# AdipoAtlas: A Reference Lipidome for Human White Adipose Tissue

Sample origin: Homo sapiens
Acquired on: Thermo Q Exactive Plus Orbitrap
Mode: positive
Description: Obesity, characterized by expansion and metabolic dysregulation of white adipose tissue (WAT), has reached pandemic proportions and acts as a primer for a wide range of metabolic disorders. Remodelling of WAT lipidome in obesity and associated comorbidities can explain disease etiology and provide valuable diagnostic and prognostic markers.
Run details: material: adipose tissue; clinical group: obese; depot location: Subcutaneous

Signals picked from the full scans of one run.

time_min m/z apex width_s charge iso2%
16.84 793.557 1.2e6 14 1 -
16.84 1159.331 6.4e5 11 2 -
16.84 758.512 5.1e5 12 - -
16.85 159.011 1.9e6 4 1 -
16.85 212.074 2.2e6 46 - -
16.87 141.000 4.5e6 3 - -
16.88 146.980 3.0e6 4 - -
16.89 214.084 1.4e6 9 - -
16.90 141.000 4.8e6 8 - -
16.90 215.095 5.4e5 18 - -
16.92 214.084 1.4e6 15 - -
16.92 103.956 1.2e6 13 - -
16.92 794.060 8.9e5 17 - -
16.93 874.553 8.1e5 19 - -
16.94 727.572 1.3e6 15 1 -
16.95 848.537 4.3e6 16 1 14
16.95 782.554 6.5e5 4 - -
16.95 838.509 5.9e5 11 1 38
16.97 102.092 2.5e6 4 - -
16.98 716.522 1.0e6 10 1 14
16.99 146.980 3.5e6 7 - -
16.99 535.433 2.2e6 7 1 7
16.99 114.092 1.5e6 9 - -
16.99 796.584 1.1e6 11 - -
16.99 577.423 5.8e5 8 1 -
17.00 561.449 3.6e6 9 1 10
17.00 495.440 3.1e6 9 - -
17.00 778.072 8.6e5 8 1 -
17.02 530.478 2.4e6 10 1 -
17.02 748.527 1.7e6 11 1 -
17.03 778.574 1.2e6 7 1 -
17.03 496.444 1.1e6 8 1 -
17.03 791.580 9.8e5 2 - -
17.03 742.536 9.5e5 16 1 -
17.03 701.409 7.6e5 11 1 -
17.04 159.011 1.8e6 16 - -
17.04 257.211 6.8e5 10 1 -
17.04 141.000 4.4e6 4 - -
17.04 159.030 1.1e6 5 1 -
17.04 103.956 1.1e6 6 - -
17.05 685.435 2.2e6 13 1 -
17.05 214.095 1.5e6 47 - -
17.06 776.096 8.9e5 15 1 -
17.06 739.571 5.7e5 15 - -
17.07 717.589 4.4e6 13 1 12
17.07 818.605 1.9e6 26 1 -
17.07 558.500 6.2e5 15 - -
17.07 791.080 6.2e5 18 - -
17.07 712.524 5.5e5 8 1 -
17.08 843.581 1.9e6 20 1 -
17.08 285.242 9.2e5 9 1 -
17.08 774.542 5.5e5 10 1 -
17.09 118.065 2.1e6 15 - -
17.10 708.511 3.6e6 11 - -
17.11 756.622 4.7e6 14 - -
17.11 557.497 3.9e6 15 - -
17.11 691.546 3.9e6 12 1 -
17.11 753.648 1.5e6 5 - -
17.11 1342.926 1.3e6 7 1 34
17.11 539.467 7.5e5 11 1 -
17.11 766.610 6.2e5 4 - -
17.11 754.579 5.4e5 13 - -
17.12 607.390 5.6e5 5 - -
17.13 215.089 1.8e6 183 - -
17.15 184.073 5.0e6 10 - -
17.15 718.564 1.8e6 13 1 -
17.15 709.514 1.7e6 11 - -
17.15 666.463 1.3e6 10 - -
17.15 748.575 1.1e6 17 - -
17.15 774.589 1.1e6 20 - -
17.15 125.000 9.6e5 10 - -
17.15 188.401 6.7e5 12 - -
17.15 751.600 6.2e5 11 - -
17.15 171.138 5.9e5 38 - -
17.16 810.600 5.8e6 15 1 17
17.16 311.258 9.1e5 15 - -
17.16 757.624 7.2e5 11 - -
17.17 547.472 2.9e6 20 - -
17.17 522.524 1.3e6 9 1 9
17.17 313.273 5.5e5 15 - -
17.18 144.982 5.7e6 6 - -
17.18 103.956 1.0e6 12 - -
17.20 184.073 3.4e6 5 1 -
17.21 141.000 4.8e6 13 - -
17.21 214.084 1.3e6 12 - -
17.21 782.075 9.0e5 12 - -
17.23 212.074 2.0e6 17 - -
17.23 214.084 1.2e6 11 - -
17.24 814.571 2.9e6 17 - -
17.24 102.092 2.3e6 4 - -
17.25 738.540 1.1e6 18 - -
17.25 856.543 9.7e5 12 - -
17.26 118.065 2.1e6 5 - -
17.27 804.529 9.6e5 13 1 -
17.28 102.092 2.7e6 6 - -
17.30 146.980 3.2e6 5 - -
17.30 815.574 1.4e6 15 - -
17.30 744.590 7.2e5 4 - -
17.31 768.551 7.6e5 15 - -
17.33 587.464 4.8e6 11 1 9
